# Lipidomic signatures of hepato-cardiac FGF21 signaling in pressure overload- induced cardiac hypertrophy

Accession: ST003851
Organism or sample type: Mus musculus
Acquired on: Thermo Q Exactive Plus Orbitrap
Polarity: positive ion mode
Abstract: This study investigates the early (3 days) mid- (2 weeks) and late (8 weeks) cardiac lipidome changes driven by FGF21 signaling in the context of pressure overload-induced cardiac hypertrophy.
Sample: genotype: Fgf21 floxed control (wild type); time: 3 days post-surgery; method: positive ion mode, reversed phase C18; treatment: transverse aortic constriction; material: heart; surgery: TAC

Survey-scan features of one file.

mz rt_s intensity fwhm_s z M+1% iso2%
225.209 31 3.2e6 7 - - -
211.193 31 2.2e6 7 - - -
239.225 31 1.7e6 7 - - -
388.253 33 2.3e6 6 - - -
344.227 33 2.0e6 6 - - -
432.279 33 2.0e6 8 - - -
302.195 33 1.5e6 6 - - -
316.211 34 1.9e7 8 - - -
204.170 34 1.8e7 6 1 10 -
300.199 34 6.2e6 8 - - -
272.185 34 3.6e6 8 - - -
239.148 34 2.5e6 8 - - -
195.122 34 2.2e6 8 - - -
162.129 34 2.1e6 8 - - -
187.144 34 1.7e6 6 - - -
170.066 36 5.4e6 8 1 6 15
151.035 36 4.2e6 8 1 6 17
251.185 36 2.2e6 10 - - -
344.206 39 3.5e6 6 - - -
583.377 41 5.4e6 8 2 70 -
316.247 41 1.8e6 6 - - -
389.253 41 1.6e6 10 - - -
432.250 45 7.1e6 10 - - -
724.966 45 2.5e6 6 2 82 -
483.646 45 2.0e6 6 3 83 -
344.279 47 3.0e6 7 - - -
346.310 47 2.4e6 7 1 26 -
304.299 50 1.5e7 5 1 23 -
370.295 50 4.3e6 7 1 24 -
452.321 50 1.8e6 4 - - -
396.310 51 4.0e6 6 1 25 -
567.364 51 2.6e6 5 - - -
568.339 56 2.0e7 6 1 34 -
372.310 58 7.1e6 8 1 23 -
526.292 58 6.4e6 6 - - -
279.158 58 2.8e6 6 1 16 -
544.339 60 4.7e6 6 1 30 -
850.541 60 2.3e6 6 1 48 -
418.352 60 1.7e6 12 1 24 -
494.323 60 1.5e6 8 1 25 -
416.336 60 1.5e6 8 - - -
520.339 62 2.4e7 8 1 28 5
398.326 62 7.3e6 7 1 25 -
722.504 62 1.7e6 7 1 37 -
332.330 64 1.0e8 12 1 25 3
634.452 64 4.4e6 5 1 30 6
448.341 64 2.6e6 6 1 28 -
678.478 64 2.3e6 6 1 35 -
442.352 64 1.9e6 7 1 27 -
424.341 65 1.1e7 5 1 28 4
590.426 65 4.7e6 6 1 34 6
546.399 66 4.9e6 5 1 33 6
546.355 66 1.7e6 7 1 30 5
502.373 68 4.5e6 5 1 29 5
458.347 69 3.4e6 5 1 27 -
466.292 71 4.6e6 6 1 25 -
414.321 71 1.9e6 6 1 24 -
648.432 71 1.5e6 6 1 35 -
484.378 73 2.3e6 3 - - -
604.405 73 1.8e6 5 1 33 -
370.294 73 1.5e6 5 1 23 -
560.378 74 1.5e6 6 1 30 -
496.339 76 2.4e8 7 1 26 5
360.361 76 2.9e7 7 1 28 3
530.346 76 9.1e6 7 1 32 -
518.321 76 7.2e6 7 1 26 3
502.314 76 7.1e6 7 1 31 -
485.290 76 5.4e6 7 1 28 -
544.362 76 4.2e6 7 1 36 -
586.409 76 3.0e6 7 1 38 7
543.342 76 2.7e6 7 1 28 6
572.393 76 2.0e6 7 1 31 -
529.326 76 1.5e6 7 1 32 -
400.341 78 2.5e7 7 1 24 2
522.354 79 1.7e7 10 1 29 5
402.357 79 4.1e6 6 1 25 -
454.292 79 2.6e6 7 1 21 -
426.357 81 2.0e7 6 1 27 4
654.332 86 5.0e6 5 1 34 7
682.363 86 4.4e6 5 1 37 7
724.410 86 3.7e6 5 1 39 9
637.305 86 3.1e6 5 1 36 6
738.425 86 2.4e6 5 1 45 10
696.378 86 2.3e6 5 1 37 7
360.362 87 4.1e7 4 1 28 3
510.355 90 2.4e6 5 1 26 4
524.370 107 1.1e8 5 1 29 5
546.351 108 5.0e6 5 1 27 4
428.373 108 8.4e6 6 1 27 3
454.389 112 2.4e6 6 1 30 5
430.388 112 2.2e6 5 1 27 3
482.324 113 3.7e6 5 1 25 4
422.399 119 2.2e6 4 1 29 4
388.393 123 5.7e6 5 1 30 4
440.409 130 6.9e7 5 1 29 4
552.403 157 1.5e6 6 1 30 5
381.297 176 4.5e6 5 1 23 -
747.593 176 3.6e6 5 1 42 10
391.284 182 3.6e6 4 1 27 3
478.389 182 1.6e6 4 1 31 -
436.342 182 1.6e6 4 1 27 -
468.441 190 4.1e7 4 1 32 5
708.416 194 1.4e7 4 1 43 9
722.431 194 9.4e6 4 1 44 10
666.368 194 5.5e6 4 1 37 8
680.384 194 4.4e6 4 1 40 8
621.311 194 4.3e6 4 1 35 8
638.337 194 3.4e6 4 1 36 6
679.364 194 1.9e6 4 1 33 9
340.284 199 5.0e6 4 2 46 -
679.562 199 4.9e6 4 1 44 10
723.588 201 1.3e7 4 1 47 12
362.297 201 7.9e6 4 2 47 -
723.589 213 9.5e6 5 1 47 12
362.297 213 3.5e6 4 2 47 -
497.467 214 1.6e6 5 1 32 -
540.426 217 1.3e7 4 1 35 6
481.874 242 3.8e6 5 2 64 -
503.887 247 7.6e6 5 2 64 -
1006.767 247 2.5e6 5 1 63 21
354.300 259 2.0e6 5 2 45 -
707.594 259 1.9e6 4 1 45 10
503.887 261 3.2e6 6 2 64 -
422.399 264 2.4e7 5 1 29 4
554.441 265 8.6e6 5 1 34 6
751.619 266 5.0e6 5 1 50 12
376.313 266 3.2e6 5 2 53 -
823.604 267 1.5e6 6 1 48 13
828.553 268 5.2e6 8 1 52 14
878.568 283 7.2e6 7 1 56 17
786.507 283 4.7e6 7 1 50 13
751.620 285 3.5e6 6 1 48 12
804.553 287 4.6e6 8 1 50 13
623.463 289 1.8e6 6 2 74 -
568.457 291 5.3e6 5 1 36 6
778.537 292 1.6e7 7 1 48 -
780.552 297 9.1e6 9 1 45 11
645.476 297 3.5e6 6 2 81 -
701.559 300 3.8e6 7 1 43 9
854.568 302 6.0e6 7 1 54 15
804.549 307 3.4e7 10 1 43 13
826.534 307 1.7e6 11 1 51 11
599.503 308 1.7e6 5 1 40 8
880.584 309 2.5e6 7 1 57 17
754.538 313 2.3e6 9 1 46 10
625.518 318 2.6e6 6 1 46 12
770.512 318 1.7e6 7 1 40 14
833.557 318 1.6e6 8 - - -
902.573 318 1.5e6 6 1 49 21
830.563 319 1.1e9 7 1 49 11
184.073 319 3.3e6 6 1 5 -
762.506 320 1.1e7 5 1 47 13
812.522 320 2.3e6 5 1 44 12
852.547 324 6.0e6 17 1 52 12
730.538 325 1.4e7 8 1 41 9
888.621 325 2.1e6 19 1 54 16
689.559 329 3.6e6 7 1 39 9
517.902 329 2.5e6 7 2 67 -
792.549 334 3.4e7 9 1 39 12
810.502 338 1.9e6 10 1 49 14
788.520 340 1.6e8 6 1 46 11
764.558 340 2.8e6 8 1 45 11
806.565 340 1.3e8 7 1 51 14
856.583 340 7.8e6 7 1 56 15
780.553 342 3.5e7 9 1 48 -
756.553 343 4.0e7 15 1 45 11
828.550 343 1.6e6 7 1 51 -
832.582 348 2.1e7 8 1 48 12
575.503 348 5.4e6 9 1 39 8
764.543 348 3.3e6 9 1 44 11
818.568 349 8.4e6 14 1 49 13
720.496 349 1.5e6 7 1 43 11
790.573 349 1.5e6 22 1 51 25
750.507 355 1.7e6 7 1 43 11
782.563 356 1.6e8 10 1 46 10
814.573 356 9.7e6 9 1 52 13
768.554 357 4.8e6 10 1 45 11
804.549 358 4.9e6 12 1 49 -
840.621 358 1.8e6 13 1 48 13
582.472 360 2.7e6 7 1 34 6
764.523 364 9.3e6 8 1 46 12
814.538 364 1.9e6 7 1 51 16
751.583 364 1.8e6 6 1 45 11
738.507 365 1.7e6 12 1 44 10
756.554 372 1.6e7 8 1 44 10
790.538 372 1.4e7 8 1 51 -
776.523 372 7.1e6 8 1 43 -
816.587 372 6.3e6 8 1 53 13
776.558 372 5.3e6 7 1 48 9
369.350 372 4.0e6 11 1 31 -
746.512 372 1.6e6 8 1 50 11
744.553 374 3.0e7 8 1 43 10
794.569 374 8.8e6 8 1 44 12
828.547 374 6.9e6 9 1 46 -
822.597 374 5.6e6 7 1 49 14
858.600 374 2.8e6 9 1 49 21
651.534 376 4.6e6 10 1 42 10
928.589 376 3.6e6 10 1 50 17
864.621 376 2.7e6 7 1 58 -
703.575 378 1.2e8 11 1 42 8
450.429 378 4.1e6 9 1 28 -
184.073 379 1.5e7 12 1 5 -
806.564 381 3.7e9 10 1 47 11
740.522 381 9.0e6 9 1 45 11
809.558 381 2.9e6 7 - - -
201.766 382 4.2e6 9 - - -
790.575 382 2.6e6 15 1 59 -
772.527 383 4.8e7 7 1 46 12
706.538 387 2.3e7 10 1 37 8
770.569 388 4.3e6 19 1 48 -
778.574 389 2.0e6 11 1 58 16
832.580 393 2.4e8 10 1 53 16
854.563 393 1.5e6 10 1 54 20
836.541 395 3.5e7 12 1 52 14
729.591 397 9.7e6 11 1 42 10
792.554 402 2.6e6 8 1 48 -
734.512 402 2.0e6 10 1 53 13
224.127 402 1.8e6 21 1 15 -
732.554 404 6.5e7 14 1 45 10
627.535 404 4.9e7 8 1 44 10
904.589 404 2.5e7 8 1 52 16
887.563 404 1.1e7 8 1 52 17
766.573 404 4.9e6 10 1 51 16
904.568 404 4.0e6 8 1 62 15
887.542 404 1.7e6 8 1 59 17
858.599 408 1.1e7 10 1 52 17
851.625 408 1.6e6 10 1 54 27
858.580 408 1.6e6 9 1 41 15
840.621 408 1.4e6 13 1 52 12
764.522 409 7.9e8 10 1 47 12
184.073 409 6.7e6 8 - - -
623.503 409 5.3e6 9 1 41 10
653.550 409 1.5e6 8 1 55 9
782.565 411 1.2e9 9 1 50 14
790.570 411 2.5e6 10 1 60 -
748.528 414 3.2e6 9 - - -
722.511 415 4.5e6 8 1 48 12
808.582 418 5.4e8 11 1 51 14
603.534 418 1.0e7 7 1 42 8
880.590 418 3.7e6 8 1 47 17
863.563 418 2.0e6 7 1 49 21
790.536 420 4.4e8 7 1 45 11
649.518 420 2.6e6 9 1 51 11
774.543 420 1.9e6 8 1 52 -
742.575 420 1.9e6 9 1 43 13
705.590 421 2.4e7 7 1 39 8
820.581 421 2.0e7 9 1 50 14
184.073 422 5.1e6 6 - - -
749.533 422 4.5e6 11 1 46 12
577.518 423 2.6e7 10 1 41 7
766.558 423 1.3e7 10 1 45 12
812.539 425 2.4e6 14 1 48 13
790.571 427 5.2e8 8 1 52 15
184.073 427 8.2e6 8 1 6 -
758.564 428 1.3e9 10 1 40 10
834.599 428 1.2e7 11 1 52 13
780.551 433 3.1e6 13 1 42 -
724.528 435 2.2e6 8 1 37 9
816.553 437 2.2e6 7 1 66 18
717.591 438 5.5e6 9 1 41 11
820.583 439 9.6e7 9 1 50 13
740.523 440 4.8e7 8 1 46 10
816.589 440 4.2e7 11 1 59 16
784.579 441 3.6e8 10 1 45 11
603.534 445 2.3e6 11 1 43 9
846.599 445 2.0e6 14 - - -
720.554 449 1.2e7 11 1 42 9
790.558 449 3.9e6 10 - - -
814.570 450 1.5e6 11 1 51 -
792.585 451 1.6e8 12 1 48 14
766.538 452 5.4e7 10 1 49 12
778.538 452 3.0e6 10 1 53 -
629.550 452 2.3e6 8 1 43 10
836.605 457 1.6e6 11 1 22 -
808.583 461 8.7e7 12 1 51 16
818.604 461 3.5e7 12 1 51 13
716.523 461 3.1e7 9 1 42 10
1464.040 461 3.5e6 8 1 85 42
743.607 461 2.8e6 10 1 41 10
793.557 461 1.9e6 7 1 28 -
184.073 461 1.9e6 18 - - -
790.539 461 1.5e6 12 1 57 -
692.558 462 1.5e6 13 1 43 12
748.523 463 4.5e8 9 1 41 7
766.573 463 7.7e7 11 1 48 12
1496.045 463 1.4e7 9 1 83 35
835.630 464 1.7e6 10 1 48 12
607.508 464 1.6e6 11 1 42 13
770.508 465 1.7e6 14 1 44 12
746.571 467 1.1e7 20 1 36 -
778.538 470 2.9e7 8 1 46 12
742.539 473 2.4e7 10 1 44 10
796.583 474 2.9e7 10 1 47 12
804.588 474 5.1e6 12 1 52 11
224.128 474 1.5e6 37 - - -
774.541 476 1.5e8 11 1 45 10
811.602 477 6.2e6 14 1 26 -
796.524 480 2.1e6 14 1 47 14
822.599 481 5.7e6 12 1 52 14
766.539 486 8.6e6 18 1 45 10
750.544 486 7.9e6 10 1 45 11
742.575 490 2.3e7 15 1 46 -
768.590 490 1.0e7 19 1 45 10
804.590 494 5.8e6 12 1 52 12
772.584 498 2.6e7 11 1 45 11
794.605 498 2.4e7 11 1 48 13
776.560 498 2.8e6 10 1 46 14
856.578 499 3.4e6 27 1 55 -
724.528 501 4.1e7 9 1 44 9
810.601 501 2.0e7 8 1 50 13
798.601 501 2.0e6 10 1 63 14
820.622 501 2.7e6 8 1 51 16
834.595 504 2.8e9 12 1 50 11
731.606 505 5.1e7 10 1 44 11
184.073 505 9.2e6 12 1 6 -
208.774 505 3.3e6 9 - - -
744.589 508 1.5e7 14 1 44 12
792.553 508 8.7e6 11 1 52 10
754.537 508 5.3e6 10 1 51 -
750.542 509 4.8e7 10 1 46 11
860.612 510 1.7e7 12 1 54 15
762.542 514 3.3e6 11 1 44 -
734.566 515 3.8e8 13 1 38 10
1468.128 515 7.0e6 10 1 87 43
793.593 515 2.0e6 14 - - -
806.605 517 1.5e6 13 1 49 18
756.551 518 2.2e6 9 1 45 -
770.604 519 3.8e6 13 1 46 13
682.540 519 2.0e6 10 1 44 10
776.556 523 6.4e6 11 1 48 13
1494.144 523 4.0e6 12 1 78 32
700.528 527 1.4e7 11 1 41 9
1460.102 528 1.6e6 10 1 100 45
757.625 530 1.4e7 11 1 31 9
782.564 530 5.2e6 15 1 44 6
184.073 530 4.2e6 10 - - -
730.538 530 1.9e6 9 1 46 11
760.581 532 7.0e8 19 1 44 11
752.560 534 2.7e6 12 1 45 12
762.542 535 9.3e6 11 1 55 16
726.543 540 6.0e6 12 1 37 10
758.570 542 1.9e6 26 1 45 -
879.657 544 2.3e6 13 1 62 17
893.672 544 1.6e6 13 1 56 -
792.551 545 1.2e9 11 1 46 11
651.534 545 7.8e6 11 1 44 11
818.602 545 1.7e6 14 1 52 -
810.597 547 9.2e8 12 1 51 14
184.073 549 5.6e6 17 1 8 -
788.608 550 2.0e7 14 1 16 2
818.566 550 1.8e7 9 1 47 12
836.612 553 1.8e8 12 1 55 16
834.581 557 4.4e6 10 1 38 -
750.543 559 4.2e6 15 1 44 13
848.614 560 4.0e6 17 1 54 16
818.604 570 2.3e7 11 1 52 13
786.595 570 5.9e8 12 1 46 11
718.538 570 6.5e6 15 1 44 11
184.073 570 2.9e6 6 - - -
808.580 573 5.4e6 16 1 52 -
663.454 574 5.2e7 9 1 47 10
680.480 574 1.5e7 9 1 43 10
812.614 574 1.4e7 20 1 51 12
750.559 576 8.9e7 10 1 51 12
764.574 576 5.1e7 10 1 52 14
708.512 576 1.5e7 9 1 46 11
722.527 576 1.5e7 10 1 48 12
736.543 576 5.2e6 10 1 48 -
778.591 576 3.6e6 9 1 47 14
721.506 576 2.1e6 9 1 33 -
707.491 576 2.0e6 9 1 38 -
844.652 576 1.5e6 22 1 50 -
848.615 586 5.6e7 13 1 54 16
768.551 587 3.8e8 10 1 40 8
745.623 587 2.4e7 11 1 45 11
627.534 587 3.4e6 10 1 51 10
855.657 587 1.5e6 12 1 56 19
776.559 591 1.8e6 22 1 56 15
718.575 591 5.4e6 14 1 41 9
794.568 592 2.9e7 10 1 49 12
790.534 592 1.7e6 22 - - -
748.586 596 4.9e6 17 1 43 11
634.541 599 2.0e6 10 1 42 8
820.621 605 7.7e6 23 1 52 14
775.606 607 3.4e6 22 1 23 -
862.631 610 5.6e6 16 1 54 15
790.609 612 1.7e6 17 1 51 14
775.589 612 1.6e6 9 - - -
744.554 613 6.4e7 11 1 42 9
744.589 613 1.1e7 18 1 42 10
836.613 615 6.1e7 13 1 54 14
771.639 616 7.1e6 13 1 39 8
770.572 616 2.1e6 12 1 44 11
776.553 617 2.4e8 11 1 47 11
812.615 617 4.7e7 13 1 49 13
774.603 617 8.9e6 22 - - -
752.559 617 3.5e6 11 1 47 11
794.604 618 3.6e6 15 1 50 -
720.591 619 1.7e7 16 1 41 10
224.128 619 1.5e6 229 - - -
